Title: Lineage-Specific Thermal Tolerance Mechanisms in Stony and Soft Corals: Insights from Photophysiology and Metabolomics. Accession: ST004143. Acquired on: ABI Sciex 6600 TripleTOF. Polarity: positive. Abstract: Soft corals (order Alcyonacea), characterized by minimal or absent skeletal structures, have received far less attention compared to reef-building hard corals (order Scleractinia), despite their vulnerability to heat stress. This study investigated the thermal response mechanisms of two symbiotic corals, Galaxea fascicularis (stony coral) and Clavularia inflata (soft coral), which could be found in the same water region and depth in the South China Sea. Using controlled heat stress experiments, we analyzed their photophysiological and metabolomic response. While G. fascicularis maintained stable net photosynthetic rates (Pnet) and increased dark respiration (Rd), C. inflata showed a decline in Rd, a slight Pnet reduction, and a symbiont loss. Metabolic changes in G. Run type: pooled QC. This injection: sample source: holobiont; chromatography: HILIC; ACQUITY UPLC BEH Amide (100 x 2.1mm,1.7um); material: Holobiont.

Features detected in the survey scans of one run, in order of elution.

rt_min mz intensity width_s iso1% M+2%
0.74 703.222 5.0e6 14 - -
0.74 143.082 2.7e6 8 - -
0.74 225.051 2.3e6 8 - -
0.74 746.358 2.3e6 3 - -
0.75 682.264 2.7e6 5 - -
0.75 785.300 2.7e6 7 - -
0.75 766.287 2.4e6 12 - -
0.75 612.205 2.3e6 17 - -
0.76 346.332 1.4e7 11 26 -
0.76 257.077 8.2e6 5 - -
0.76 433.182 4.7e6 9 - -
0.76 923.359 3.4e6 9 - -
0.76 636.259 2.3e6 5 - -
0.76 693.262 2.1e6 6 - -
0.76 560.286 2.1e6 4 - -
0.78 608.257 5.3e6 7 - -
0.78 412.171 3.0e6 5 - -
0.78 770.281 2.3e6 3 - -
0.79 381.300 1.5e7 3 23 -
0.79 709.257 3.4e6 10 - -
0.79 405.150 3.1e6 6 - -
0.79 817.486 3.0e6 6 - -
0.79 111.055 2.7e6 13 - -
0.79 582.230 2.0e6 7 - -
0.79 399.162 1.9e6 4 - -
0.79 403.160 1.7e6 13 - -
0.80 814.546 1.3e7 5 45 -
0.80 635.467 1.2e7 5 47 -
0.80 359.258 1.0e7 5 29 -
0.80 538.374 3.9e6 3 - -
0.80 241.195 3.8e6 5 - -
0.80 494.384 3.5e6 4 - -
0.80 819.501 2.8e6 3 - -
0.80 201.164 1.9e6 5 - -
0.81 611.467 1.1e7 5 39 -
0.81 257.190 5.7e6 5 - -
0.81 394.161 3.8e6 7 - -
0.81 239.179 3.5e6 3 - -
0.81 259.206 3.3e6 5 - -
0.81 613.482 2.8e6 3 - -
0.81 568.214 2.7e6 9 - -
0.81 833.574 2.3e6 23 - -
0.81 173.133 2.2e6 5 - -
0.81 386.400 2.1e6 7 - -
0.81 118.065 2.1e6 16 - -
0.81 119.086 1.8e6 5 - -
0.82 791.471 7.7e6 5 56 -
0.82 337.274 6.8e6 5 - -
0.82 313.274 5.4e6 6 - -
0.82 793.485 4.6e6 7 55 -
0.82 589.426 3.5e6 3 53 -
0.82 328.150 3.1e6 5 - -
0.82 292.233 2.0e6 9 - -
0.82 621.205 1.8e6 6 - -
0.83 399.120 5.2e6 3 - -
0.83 319.227 4.4e6 5 - -
0.83 311.258 3.5e6 4 - -
0.83 453.198 1.9e6 12 - -
0.83 287.124 1.9e6 3 - -
0.83 819.291 1.9e6 6 - -
0.83 497.224 1.6e6 24 - -
0.83 431.166 1.5e6 5 - -
0.84 305.211 7.0e6 4 - -
0.84 166.134 3.3e6 10 - -
0.84 564.159 2.0e6 7 - -
0.85 160.097 5.2e6 9 - -
0.85 704.516 3.9e6 3 - -
0.85 751.266 2.8e6 9 - -
0.85 378.166 2.8e6 12 - -
0.85 694.242 2.6e6 13 - -
0.85 254.129 2.5e6 11 - -
0.85 409.331 2.1e6 4 - -
0.85 98.097 1.6e6 65 - -
0.85 776.299 1.5e6 5 - -
0.86 333.166 5.7e6 4 - -
0.86 385.125 3.8e6 15 - -
0.86 776.573 2.9e6 3 - -
0.86 375.290 2.8e6 6 - -
0.86 193.061 2.5e6 5 - -
0.86 206.139 2.2e6 3 - -
0.86 314.134 2.2e6 3 - -
0.86 239.103 2.2e6 3 - -
0.86 488.161 2.1e6 18 - -
0.86 277.216 1.7e6 8 - -
0.88 359.295 5.5e6 6 - -
0.88 357.129 3.5e6 13 - -
0.88 122.097 3.0e6 77 - -
0.88 107.061 1.6e6 5 - -
0.89 307.227 6.0e6 5 - -
0.89 397.295 2.2e6 4 - -
0.89 325.237 2.2e6 3 - -
0.89 279.232 2.0e6 3 - -
0.89 818.503 1.9e6 3 - -
0.89 528.259 1.5e6 4 - -
0.89 119.086 1.2e6 7 - -
0.90 340.114 7.3e6 5 - -
0.90 273.108 6.4e6 6 - -
0.90 322.103 6.4e6 4 - -
0.90 295.238 5.1e6 3 - -
0.90 605.421 1.9e6 5 - -
0.90 748.542 1.7e6 5 - -
0.90 848.319 1.5e6 17 - -
0.90 331.299 1.5e6 3 - -
0.91 225.087 5.5e6 5 - -
0.91 393.300 4.7e6 7 - -
0.91 574.432 2.6e6 15 - -
0.91 185.056 1.8e6 3 - -
0.92 277.180 1.1e7 5 19 -
0.92 405.277 8.6e6 7 28 -
0.92 614.256 6.1e6 5 36 -
0.92 469.194 5.0e6 9 - -
0.92 155.010 4.3e6 8 - -
0.92 363.289 4.3e6 7 - -
0.92 422.303 3.7e6 6 - -
0.92 249.185 2.9e6 5 - -
0.92 165.030 2.4e6 10 - -
0.92 266.114 2.2e6 5 - -
0.92 820.598 2.1e6 3 - -
0.92 316.103 1.8e6 3 - -
0.92 588.411 1.5e6 3 - -
0.92 329.248 1.3e6 6 - -
0.92 528.499 1.3e6 8 - -
0.93 806.584 1.4e7 6 39 14
0.93 109.076 8.0e6 100 - -
0.93 487.192 6.7e6 8 - -
0.93 347.258 4.2e6 9 - -
0.93 189.087 3.1e6 7 - -
0.93 179.143 2.8e6 7 - -
0.93 174.987 2.4e6 11 - -
0.93 268.300 1.8e6 3 - -
0.93 325.103 1.6e6 10 - -
0.93 379.284 1.2e6 5 - -
0.94 600.241 1.0e7 6 31 -
0.94 293.211 4.0e6 7 - -
0.94 216.077 3.9e6 11 - -
0.94 321.279 3.5e6 7 - -
0.94 303.268 3.2e6 5 - -
0.94 241.118 2.2e6 6 - -
0.94 259.129 2.1e6 5 - -
0.94 389.266 1.9e6 6 - -
0.94 792.565 1.6e6 3 - -
0.94 519.183 1.5e6 19 - -
0.94 207.124 1.4e6 8 - -
0.94 894.324 1.4e6 14 - -
0.95 331.263 9.5e6 6 26 -
0.95 487.156 7.1e6 17 - -
0.95 240.098 2.3e6 17 - -
0.95 372.177 2.0e6 8 - -
0.95 363.117 1.5e6 4 - -
0.95 207.018 1.2e6 7 - -
0.96 411.189 4.1e6 7 - -
0.96 369.264 2.9e6 6 - -
0.96 251.201 2.3e6 5 - -
0.96 326.098 1.6e6 3 - -
0.97 365.269 1.4e7 7 28 -
0.97 430.182 8.9e6 4 20 -
0.97 434.322 7.2e6 5 49 -
0.97 283.011 5.8e6 7 - -
0.97 294.243 5.5e6 40 - -
0.97 456.198 3.4e6 7 - -
0.97 97.040 1.9e6 9 - -
0.97 403.284 1.7e6 7 - -
0.97 444.198 1.5e6 3 - -
0.97 417.151 1.4e6 7 - -
0.97 751.305 1.3e6 15 - -
0.97 371.109 1.3e6 5 - -
0.97 165.991 1.1e6 6 - -
0.98 282.120 8.5e6 8 - -
0.98 281.013 5.7e6 7 - -
0.98 542.198 5.3e6 12 - -
0.98 261.108 5.3e6 6 - -
0.98 343.114 3.5e6 11 - -
0.98 176.985 2.8e6 11 - -
0.98 243.098 2.5e6 7 - -
0.98 429.202 2.5e6 6 - -
0.98 428.366 2.2e6 4 - -
0.98 259.093 1.8e6 9 - -
0.98 569.385 1.8e6 12 - -
0.98 425.809 1.7e6 4 - -
0.98 560.416 1.5e6 10 - -
1.00 850.610 7.6e6 6 50 -
1.00 355.248 7.1e6 5 23 -
1.00 100.076 4.2e6 9 - -
1.00 429.373 2.8e6 5 - -
1.00 498.172 2.5e6 9 - -
1.00 681.291 1.7e6 24 - -
1.00 292.129 1.3e6 6 - -
1.00 72.081 1.3e6 13 - -
1.00 198.076 1.3e6 9 - -
1.00 785.299 1.3e6 12 - -
1.00 375.290 1.2e6 4 - -
1.01 321.242 1.3e7 9 21 -
1.01 157.061 8.8e6 9 - -
1.01 612.409 8.0e6 5 38 -
1.01 590.427 7.4e6 5 34 -
1.01 344.145 6.8e6 7 - -
1.01 353.269 5.8e6 7 24 -
1.01 287.066 2.1e6 12 - -
1.01 464.239 1.9e6 7 - -
1.01 318.138 1.7e6 5 - -
1.01 219.098 1.6e6 5 - -
1.01 305.134 1.6e6 6 - -
1.01 452.373 1.6e6 3 - -
1.01 257.124 1.5e6 3 - -
1.01 108.045 1.4e6 3 - -
1.01 467.166 1.4e6 7 - -
1.01 81.070 1.2e6 12 - -
1.02 227.103 4.3e6 7 - -
1.02 568.382 3.2e6 15 - -
1.02 452.239 3.2e6 5 - -
1.02 417.202 1.8e6 4 - -
1.02 98.060 1.7e6 7 - -
1.02 237.064 1.6e6 4 - -
1.02 210.076 9.8e5 5 - -
1.03 245.113 8.0e6 7 - -
1.04 339.253 9.8e6 8 22 -
1.04 894.636 5.1e6 5 50 -
1.04 338.135 3.6e6 8 - -
1.04 447.822 3.1e6 6 - -
1.04 459.161 2.4e6 10 - -
1.04 407.356 1.8e6 12 - -
1.04 510.172 1.2e6 5 - -
1.05 289.103 1.6e7 8 13 -
1.05 456.335 8.6e6 6 54 -
1.05 546.400 8.0e6 14 33 -
1.05 79.021 2.0e6 5 - -
1.06 137.071 5.2e6 16 - -
1.06 163.098 4.0e6 93 - -
1.06 879.573 3.6e6 35 43 -
1.06 481.201 2.8e6 46 - -
1.07 528.183 1.4e7 12 23 -
1.07 304.263 2.9e6 5 - -
1.07 381.129 2.1e6 17 - -
1.07 471.160 1.4e6 3 - -
1.07 119.061 1.4e6 13 - -
1.07 734.556 1.3e6 8 - -
1.08 317.211 5.3e6 12 27 -
1.08 453.150 4.5e6 9 - -
1.08 154.123 3.2e6 91 - -
1.08 388.144 1.8e6 26 - -
1.08 126.103 1.6e6 59 - -
1.08 515.319 1.6e6 5 - -
1.08 637.236 1.6e6 9 - -
1.08 314.277 1.1e6 3 - -
1.08 594.280 1.1e6 5 - -
1.09 333.206 4.4e6 5 - -
1.09 139.087 2.8e6 10 - -
1.09 253.145 2.5e6 23 - -
1.09 770.281 2.3e6 22 - -
1.09 572.504 2.0e6 16 - -
1.09 164.118 1.8e6 64 - -
1.09 468.238 1.7e6 7 - -
1.09 485.356 1.6e6 4 - -
1.09 247.246 1.4e6 6 - -
1.09 521.188 1.2e6 12 - -
1.09 486.249 1.2e6 3 - -
1.11 97.076 1.2e7 94 - -
1.11 351.217 6.0e6 5 - -
1.11 296.124 5.2e6 6 - -
1.11 469.835 2.7e6 6 - -
1.11 938.663 2.4e6 6 62 -
1.11 305.211 2.4e6 8 - -
1.11 604.566 2.2e6 20 - -
1.11 201.087 1.9e6 13 - -
1.11 645.234 1.9e6 52 - -
1.11 554.199 1.6e6 18 - -
1.11 354.337 1.6e6 3 - -
1.11 105.070 1.1e6 16 - -
1.12 478.348 1.1e7 7 55 -
1.12 264.218 6.7e6 7 - -
1.12 120.056 2.6e6 104 - -
1.12 400.379 2.5e6 6 - -
1.12 174.077 1.7e6 18 - -
1.12 152.082 1.3e6 10 - -
1.12 570.230 1.2e6 6 - -
1.12 194.154 1.2e6 5 - -
1.13 402.394 8.3e6 7 26 -
1.13 195.123 3.1e6 7 - -
1.13 455.385 2.6e6 21 - -
1.13 496.157 2.2e6 14 - -
1.13 435.324 1.9e6 11 - -
1.13 161.107 1.8e6 82 - -
1.13 99.092 1.6e6 60 - -
1.13 215.104 1.6e6 52 - -
1.13 452.167 1.5e6 14 - -
1.13 226.082 1.5e6 11 - -
1.13 359.220 1.5e6 10 - -
1.13 277.216 1.3e6 10 - -
1.13 175.148 1.3e6 5 - -
1.13 215.129 1.1e6 3 - -
1.13 159.117 1.1e6 6 - -
1.14 124.087 1.5e7 77 - -
1.14 110.071 1.3e7 90 - -
1.14 98.071 1.2e7 100 - -
1.14 126.077 8.2e6 93 - -
1.14 96.056 7.9e6 89 - -
1.14 122.071 7.8e6 95 - -
1.14 123.055 5.5e6 5 - -
1.14 766.619 5.5e6 22 54 -
1.14 108.056 5.3e6 133 - -
1.14 111.092 4.8e6 83 - -
1.14 148.087 3.9e6 88 - -
1.14 138.103 3.5e6 72 - -
1.14 482.395 3.5e6 24 36 -
1.14 312.326 2.8e6 5 - -
1.14 94.065 2.7e6 78 - -
1.14 99.067 2.5e6 66 - -
1.14 125.107 2.2e6 57 - -
1.14 178.109 1.9e6 26 - -
1.14 752.604 1.8e6 19 - -
1.14 135.092 1.8e6 56 - -
1.14 586.556 1.7e6 16 - -
1.14 87.092 1.6e6 57 - -
1.14 186.103 1.6e6 27 - -
1.14 146.071 1.5e6 7 - -
1.14 471.340 1.5e6 3 - -
1.14 403.161 1.2e6 10 - -
1.14 805.276 1.1e6 11 - -
1.15 394.280 3.4e6 9 - -
1.15 421.308 2.8e6 8 - -
1.15 113.071 2.6e6 94 - -
1.15 501.365 2.6e6 7 - -
1.15 450.379 2.4e6 11 - -
1.15 189.113 2.2e6 80 - -
1.15 427.353 2.0e6 38 - -
1.15 239.180 1.9e6 9 - -
1.15 151.098 1.7e6 77 - -
1.15 398.327 1.7e6 11 - -
1.15 95.086 1.4e6 14 - -
1.15 173.133 1.3e6 5 - -
1.15 438.156 1.2e6 15 - -
1.16 424.319 1.5e7 9 22 -
1.16 98.984 1.3e7 11 - -
1.16 769.277 5.7e6 22 - -
1.16 316.321 4.4e6 7 - -
1.16 378.166 3.5e6 6 - -
1.16 85.040 3.0e6 92 - -
1.16 123.067 1.8e6 91 - -
1.16 813.577 1.8e6 4 - -
1.16 450.335 1.6e6 5 - -
1.16 171.117 1.1e6 3 - -
1.17 429.274 7.3e6 7 21 -
1.17 155.010 6.8e6 11 - -
1.17 491.848 2.3e6 5 - -
1.17 438.335 2.2e6 9 - -
1.17 507.369 1.8e6 3 - -
1.17 450.151 1.5e6 12 - -
1.17 495.295 1.4e6 6 - -
1.18 500.361 1.1e7 7 55 -
1.18 284.295 3.0e6 9 - -
1.18 514.167 2.7e6 11 - -
1.18 448.320 1.7e6 13 - -
1.18 451.330 1.4e6 6 - -
1.18 369.264 1.3e6 3 - -
1.19 878.569 6.5e6 35 - -
1.19 176.093 2.6e6 79 - -
1.19 418.389 2.5e6 8 - -
1.19 548.504 2.4e6 15 - -
1.19 291.061 2.4e6 9 - -
1.19 403.284 1.7e6 10 - -
1.19 571.201 1.2e6 15 - -
1.20 593.276 1.1e7 6 38 -
1.20 710.557 6.2e6 16 53 -
1.20 819.290 1.9e6 62 - -
1.20 493.354 1.8e6 4 - -
1.20 668.271 1.2e6 12 - -
1.20 191.129 1.1e6 8 - -
1.22 393.276 1.4e7 10 - -
1.22 239.149 4.3e6 8 - -
1.22 306.134 3.1e6 8 - -
1.22 410.303 2.6e6 11 - -
1.22 786.626 2.6e6 7 - -
1.22 308.118 1.9e6 10 - -
1.22 731.339 1.5e6 6 - -
1.22 415.258 1.3e6 7 - -
1.23 784.615 4.9e6 30 40 -
1.23 288.290 3.8e6 5 - -
1.23 202.109 1.4e6 14 - -
1.23 184.087 1.3e6 5 - -
1.23 275.087 1.1e6 3 - -
1.25 522.374 1.0e7 7 51 -
1.25 577.451 4.0e6 11 - -
1.25 390.358 3.3e6 8 - -
1.25 355.248 3.1e6 7 - -
1.25 339.253 1.7e6 4 - -
1.25 508.327 1.5e6 4 - -
1.25 85.051 1.4e6 55 - -
1.25 127.073 1.3e6 21 - -
1.25 285.221 1.3e6 10 - -
1.25 159.092 1.3e6 34 - -
1.25 261.131 1.2e6 5 - -
1.25 125.090 1.0e6 5 - -
1.25 173.107 1.0e6 5 - -
1.26 256.263 1.1e7 9 18 -
1.26 379.261 1.1e7 11 29 -
1.26 760.608 4.4e6 7 54 -
1.26 164.093 3.2e6 90 - -
1.26 272.258 2.1e6 9 - -
1.26 396.287 2.0e6 9 - -
1.26 363.252 2.0e6 16 - -
